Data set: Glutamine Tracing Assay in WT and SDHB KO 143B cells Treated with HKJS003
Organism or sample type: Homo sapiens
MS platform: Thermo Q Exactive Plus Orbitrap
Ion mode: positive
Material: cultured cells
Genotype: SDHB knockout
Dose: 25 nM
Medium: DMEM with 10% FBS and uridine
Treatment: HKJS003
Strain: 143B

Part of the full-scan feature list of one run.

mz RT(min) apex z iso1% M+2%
980.278 3.26 3.5e4 1 96 -
154.098 3.26 3.5e4 - - -
185.129 3.26 3.4e4 - - -
126.055 3.26 3.1e4 - - -
255.195 3.26 2.7e4 - - -
340.394 3.26 2.7e4 - - -
182.118 3.26 2.1e4 - - -
203.184 3.26 2.0e4 - - -
119.061 3.29 4.8e4 - - -
281.087 3.29 3.3e4 - - -
156.113 3.29 2.9e4 - - -
280.163 3.29 2.6e4 - - -
81.018 3.31 1.9e5 - - -
355.063 3.31 1.5e5 - - -
120.048 3.31 1.4e5 - - -
80.025 3.31 1.0e5 - - -
167.154 3.31 1.0e5 - - -
124.053 3.31 7.5e4 - - -
399.027 3.31 5.5e4 - - -
80.021 3.31 4.2e4 - - -
153.066 3.31 3.2e4 - - -
277.118 3.31 3.1e4 - - -
227.164 3.31 3.0e4 - - -
222.149 3.31 2.7e4 - - -
206.118 3.31 2.2e4 - - -
105.045 3.34 1.1e5 - - -
235.119 3.34 8.2e4 - - -
164.082 3.34 6.3e4 - - -
213.149 3.34 3.4e4 - - -
117.066 3.34 3.2e4 - - -
326.378 3.34 2.5e4 - - -
215.139 3.34 2.5e4 - - -
178.115 3.36 1.0e5 - - -
237.135 3.36 9.7e4 - - -
167.085 3.36 7.5e4 - - -
395.356 3.36 3.8e4 - - -
222.112 3.36 3.6e4 - - -
174.113 3.36 3.5e4 - - -
178.036 3.36 3.3e4 - - -
523.601 3.36 3.3e4 - - -
502.374 3.36 2.9e4 - - -
149.082 3.36 2.7e4 - - -
139.098 3.38 1.3e5 - - -
97.040 3.38 1.2e5 - - -
203.139 3.38 3.5e4 - - -
72.081 3.41 2.3e5 - - -
168.090 3.41 1.8e5 - - -
177.139 3.41 3.1e4 - - -
103.087 3.43 3.9e4 - - -
508.343 3.43 3.2e4 - - -
269.247 3.43 2.1e4 - - -
148.043 3.46 3.3e5 - - -
170.092 3.46 1.6e5 - - -
118.082 3.46 4.6e4 - - -
84.045 3.46 4.3e4 - - -
163.123 3.46 3.4e4 - - -
167.102 3.46 3.3e4 - - -
282.120 3.46 2.7e4 - - -
178.106 3.46 2.5e4 - - -
117.139 3.46 2.0e4 - - -
178.131 3.48 9.1e4 - - -
178.129 3.48 8.4e4 - - -
170.118 3.48 4.7e4 - - -
178.133 3.48 4.2e4 - - -
210.197 3.48 4.0e4 - - -
201.160 3.48 3.2e4 - - -
168.123 3.48 3.2e4 - - -
722.505 3.48 3.0e4 - - -
600.468 3.48 3.0e4 - - -
168.102 3.48 2.6e4 - - -
537.395 3.48 2.6e4 - - -
532.411 3.48 2.3e4 - - -
178.098 3.48 2.0e4 - - -
176.038 3.51 9.6e4 - - -
119.049 3.51 6.2e4 - - -
167.107 3.51 4.4e4 - - -
515.413 3.51 4.1e4 - - -
634.452 3.51 4.1e4 - - -
120.066 3.51 3.2e4 - - -
133.064 3.51 2.9e4 - - -
148.097 3.53 8.8e4 - - -
560.471 3.53 8.6e4 - - -
130.154 3.53 5.4e4 - - -
659.513 3.53 3.8e4 - - -
473.305 3.53 3.2e4 - - -
165.102 3.53 2.5e4 - - -
478.108 3.56 1.6e5 1 31 -
130.086 3.56 1.4e5 - - -
196.133 3.56 8.4e4 - - -
180.130 3.56 8.2e4 - - -
179.120 3.56 5.8e4 - - -
188.092 3.56 5.0e4 - - -
91.055 3.58 2.8e5 - - -
297.243 3.58 3.4e4 - - -
141.066 3.58 3.0e4 - - -
206.154 3.58 2.8e4 - - -
351.330 3.58 2.7e4 - - -
257.149 3.58 2.4e4 - - -
105.074 3.58 2.0e4 - - -
500.090 3.60 3.8e4 - - -
163.112 3.60 3.4e4 - - -
193.108 3.60 3.2e4 - - -
87.100 3.60 3.1e4 - - -
251.201 3.60 3.1e4 - - -
297.090 3.60 3.0e4 - - -
569.500 3.60 2.2e4 - - -
200.201 3.60 2.1e4 - - -
132.081 3.63 5.1e4 - - -
233.150 3.63 3.1e4 - - -
82.066 3.63 3.0e4 - - -
247.173 3.65 1.1e5 - - -
398.174 3.65 3.9e4 - - -
494.082 3.65 3.0e4 - - -
161.096 3.65 2.6e4 - - -
363.310 3.65 2.5e4 - - -
163.076 3.65 2.3e4 - - -
118.090 3.68 9.1e4 - - -
93.045 3.68 3.8e4 - - -
236.164 3.68 3.0e4 - - -
214.099 3.68 2.7e4 - - -
143.118 3.68 2.2e4 - - -
171.157 3.68 2.1e4 - - -
252.109 3.70 7.7e4 - - -
142.098 3.70 2.5e4 - - -
546.400 3.73 2.6e4 - - -
113.060 3.73 2.5e4 - - -
306.300 3.73 2.3e4 - - -
153.077 3.75 4.1e4 - - -
168.946 3.75 3.9e4 - - -
186.004 3.75 3.8e4 - - -
78.956 3.75 3.5e4 - - -
533.443 3.75 3.4e4 - - -
102.055 3.75 2.3e4 - - -
537.166 3.75 2.3e4 - - -
144.928 3.77 1.5e5 - - -
244.154 3.77 8.7e4 - - -
120.056 3.77 7.2e4 - - -
130.164 3.77 5.0e4 - - -
512.416 3.77 4.4e4 - - -
126.103 3.77 4.1e4 - - -
143.154 3.77 3.3e4 - - -
232.169 3.77 3.3e4 - - -
326.208 3.77 2.9e4 - - -
127.073 3.77 2.1e4 - - -
139.053 3.77 2.1e4 - - -
205.086 3.77 2.0e4 - - -
105.045 3.80 9.7e4 - - -
336.311 3.80 5.2e4 - - -
178.116 3.80 4.9e4 - - -
148.994 3.80 4.0e4 - - -
129.066 3.80 3.0e4 - - -
152.107 3.80 2.5e4 - - -
152.082 3.80 2.0e4 - - -
170.091 3.82 1.4e5 - - -
170.068 3.82 5.9e4 - - -
227.164 3.82 3.5e4 - - -
339.264 3.82 3.0e4 - - -
154.061 3.82 2.7e4 - - -
192.175 3.82 2.4e4 - - -
124.076 3.85 2.8e5 - - -
229.155 3.85 8.7e4 - - -
195.081 3.85 5.7e4 - - -
265.108 3.85 4.4e4 - - -
154.123 3.85 4.1e4 - - -
159.100 3.85 2.9e4 - - -
909.259 3.85 2.4e4 - - -
196.078 3.87 2.6e5 - - -
171.078 3.87 1.6e5 - - -
274.055 3.87 1.2e5 - - -
122.060 3.87 4.0e4 - - -
160.901 3.87 3.7e4 - - -
537.395 3.87 3.2e4 - - -
234.185 3.87 3.0e4 - - -
185.165 3.87 2.5e4 - - -
126.078 3.87 2.2e4 - - -
105.074 3.90 3.3e4 - - -
178.036 3.90 3.3e4 - - -
188.130 3.90 3.0e4 - - -
188.111 3.90 2.9e4 - - -
160.133 3.90 2.9e4 - - -
180.138 3.90 2.8e4 - - -
205.137 3.90 2.4e4 - - -
166.098 3.90 2.3e4 - - -
347.141 3.92 6.2e4 - - -
230.248 3.92 5.8e4 - - -
193.097 3.92 5.5e4 - - -
167.082 3.92 4.4e4 - - -
412.189 3.92 4.1e4 - - -
169.134 3.92 4.0e4 - - -
106.066 3.92 3.4e4 - - -
520.333 3.92 3.4e4 - - -
532.411 3.92 2.8e4 - - -
156.113 3.92 2.1e4 - - -
251.981 3.94 2.9e4 - - -
406.263 3.94 2.7e4 - - -
130.154 3.97 5.3e4 - - -
385.178 3.97 4.3e4 - - -
126.128 3.97 3.7e4 - - -
139.087 3.99 6.9e4 - - -
283.104 3.99 3.6e4 - - -
152.017 3.99 3.3e4 - - -
105.063 3.99 2.7e4 - - -
387.137 3.99 2.5e4 - - -
244.191 3.99 2.0e4 - - -
162.055 4.02 1.1e5 - - -
151.062 4.02 8.8e4 - - -
140.068 4.02 4.7e4 - - -
168.069 4.02 3.8e4 - - -
527.435 4.02 3.1e4 - - -
678.479 4.02 3.1e4 - - -
546.400 4.02 2.8e4 - - -
138.055 4.02 2.8e4 - - -
169.061 4.02 2.4e4 - - -
263.133 4.04 6.1e4 - - -
206.118 4.04 4.4e4 - - -
240.102 4.04 4.0e4 - - -
351.330 4.04 3.0e4 - - -
233.151 4.04 2.4e4 - - -
236.168 4.07 1.3e5 - - -
371.163 4.07 5.3e4 - - -
232.142 4.07 3.9e4 - - -
168.138 4.07 3.3e4 - - -
167.107 4.07 3.2e4 - - -
343.131 4.07 3.0e4 - - -
180.067 4.07 2.7e4 - - -
269.248 4.07 2.2e4 - - -
156.999 4.09 1.3e5 - - -
85.029 4.09 4.4e4 - - -
186.222 4.09 3.8e4 - - -
373.121 4.09 3.6e4 - - -
150.092 4.09 3.2e4 - - -
553.390 4.09 2.4e4 - - -
476.324 4.09 2.4e4 - - -
167.118 4.09 2.0e4 - - -
459.326 4.09 2.0e4 - - -
220.170 4.09 2.0e4 - - -
113.035 4.11 6.7e4 - - -
319.055 4.11 3.3e4 - - -
118.091 4.14 4.2e4 - - -
74.095 4.14 3.0e4 - - -
223.169 4.14 2.8e4 - - -
561.475 4.14 2.8e4 - - -
133.064 4.14 2.4e4 - - -
358.234 4.16 2.8e4 - - -
152.107 4.16 2.4e4 - - -
269.161 4.19 5.7e4 - - -
393.298 4.19 3.5e4 - - -
234.918 4.19 3.2e4 - - -
152.082 4.19 3.0e4 - - -
178.981 4.19 2.4e4 - - -
251.185 4.19 2.1e4 - - -
128.954 4.21 4.3e5 - - -
72.081 4.21 2.5e5 - - -
264.125 4.21 4.6e4 - - -
144.102 4.21 3.6e4 - - -
306.300 4.21 2.4e4 - - -
212.033 4.24 3.7e4 - - -
101.060 4.24 2.5e4 - - -
227.164 4.24 2.5e4 - - -
271.095 4.26 2.7e5 1 12 -
172.043 4.26 5.6e4 - - -
273.059 4.26 4.5e4 - - -
126.128 4.26 3.0e4 - - -
147.055 4.26 2.9e4 - - -
188.111 4.26 2.6e4 - - -
429.279 4.26 1.9e4 - - -
154.134 4.26 1.9e4 - - -
144.928 4.28 1.4e5 - - -
137.046 4.28 1.1e5 - - -
251.077 4.28 9.5e4 - - -
231.080 4.28 2.7e4 - - -
119.090 4.31 3.7e5 - - -
91.055 4.31 1.0e5 - - -
272.092 4.31 9.5e4 - - -
130.164 4.31 5.2e4 - - -
130.154 4.31 5.1e4 - - -
319.284 4.31 4.5e4 - - -
502.374 4.31 3.1e4 - - -
127.123 4.31 2.8e4 - - -
473.305 4.31 2.8e4 - - -
203.103 4.31 2.6e4 - - -
269.101 4.33 1.8e5 - - -
266.080 4.33 3.7e4 - - -
213.149 4.33 3.3e4 - - -
139.988 4.33 3.2e4 - - -
244.098 4.36 2.7e5 - - -
105.045 4.36 9.2e4 - - -
515.413 4.36 3.4e4 - - -
163.075 4.36 3.4e4 - - -
680.480 4.36 3.2e4 - - -
168.138 4.36 2.8e4 - - -
337.102 4.36 2.5e4 - - -
245.150 4.36 2.4e4 - - -
134.027 4.38 1.7e5 - - -
267.174 4.38 1.2e5 - - -
199.015 4.38 7.5e4 - - -
257.113 4.38 5.0e4 - - -
298.096 4.38 4.5e4 - - -
305.125 4.38 4.1e4 - - -
219.134 4.38 3.7e4 - - -
140.038 4.38 3.6e4 - - -
124.059 4.38 3.1e4 - - -
256.264 4.38 2.5e4 - - -
143.118 4.38 2.3e4 - - -
644.494 4.38 2.3e4 - - -
112.051 4.41 1.3e5 - - -
197.129 4.41 6.6e4 - - -
370.046 4.41 3.4e4 - - -
188.129 4.41 3.1e4 - - -
100.040 4.41 3.0e4 - - -
134.081 4.41 2.9e4 - - -
260.072 4.43 9.8e4 - - -
304.074 4.43 8.0e4 - - -
140.070 4.43 6.5e4 - - -
118.082 4.43 5.0e4 - - -
349.059 4.43 4.3e4 - - -
258.108 4.43 3.7e4 - - -
127.073 4.43 3.4e4 - - -
227.164 4.43 2.4e4 - - -
154.990 4.45 2.7e5 - - -
101.071 4.45 7.0e4 - - -
439.382 4.45 4.7e4 - - -
183.149 4.45 4.3e4 - - -
147.078 4.45 4.0e4 - - -
245.101 4.45 3.4e4 - - -
174.076 4.45 3.4e4 - - -
686.202 4.45 3.3e4 - - -
255.195 4.45 3.2e4 - - -
224.121 4.45 2.7e4 - - -
187.108 4.45 2.6e4 - - -
90.055 4.48 3.8e5 - - -
220.101 4.48 1.1e5 - - -
280.056 4.48 1.1e5 - - -
98.023 4.48 7.9e4 - - -
160.097 4.48 5.5e4 - - -
106.087 4.48 3.4e4 - - -
182.118 4.48 2.2e4 - - -
264.082 4.50 4.4e5 - - -
220.109 4.50 3.0e5 - - -
203.111 4.50 2.2e5 - - -
220.104 4.50 1.6e5 - - -
469.197 4.50 9.7e4 - - -
369.149 4.50 9.4e4 - - -
462.214 4.50 6.3e4 - - -
220.089 4.50 6.1e4 - - -
220.013 4.50 6.0e4 - - -
220.149 4.50 5.9e4 - - -
492.272 4.50 4.6e4 - - -
72.045 4.50 4.6e4 - - -
141.139 4.50 4.1e4 - - -
178.036 4.50 3.0e4 - - -
302.038 4.50 3.0e4 - - -
222.149 4.50 2.9e4 - - -
314.092 4.50 2.9e4 - - -
215.103 4.50 2.8e4 - - -
155.082 4.50 2.7e4 - - -
89.073 4.50 2.2e4 - - -
220.107 4.53 3.8e5 - - -
143.154 4.53 1.0e5 - - -
220.136 4.53 9.4e4 - - -
475.170 4.53 6.8e4 - - -
116.034 4.53 6.5e4 - - -
499.167 4.53 4.3e4 - - -
113.048 4.53 3.9e4 - - -
397.178 4.53 3.9e4 - - -
320.077 4.53 3.9e4 - - -
314.269 4.53 2.9e4 - - -
90.055 4.55 4.4e5 - - -
258.074 4.55 3.9e5 1 14 -
193.097 4.55 2.4e5 1 13 -
483.193 4.55 2.0e5 1 24 -
209.103 4.55 1.4e5 - - -
174.113 4.55 1.0e5 - - -
346.074 4.55 8.6e4 - - -
447.214 4.55 8.1e4 - - -
165.114 4.55 4.1e4 - - -
97.040 4.55 3.5e4 - - -
176.107 4.55 2.8e4 - - -
461.211 4.57 2.8e5 - - -
221.116 4.57 2.3e5 - - -
324.092 4.57 1.9e5 - - -
246.114 4.57 1.8e5 - - -
505.175 4.57 1.2e5 - - -
290.123 4.57 5.8e4 - - -
176.038 4.57 5.2e4 - - -
393.297 4.57 4.1e4 - - -
521.148 4.57 4.0e4 - - -
265.176 4.57 3.8e4 - - -
101.116 4.57 3.8e4 - - -
154.097 4.57 3.7e4 - - -
113.060 4.57 3.5e4 - - -
515.413 4.57 3.1e4 - - -
139.053 4.60 3.4e5 - - -
137.059 4.60 2.6e5 - - -
126.066 4.60 1.3e5 - - -
140.050 4.60 1.2e5 - - -
156.102 4.60 8.2e4 - - -
405.200 4.60 5.9e4 - - -
377.229 4.60 5.1e4 - - -
283.114 4.60 5.1e4 - - -
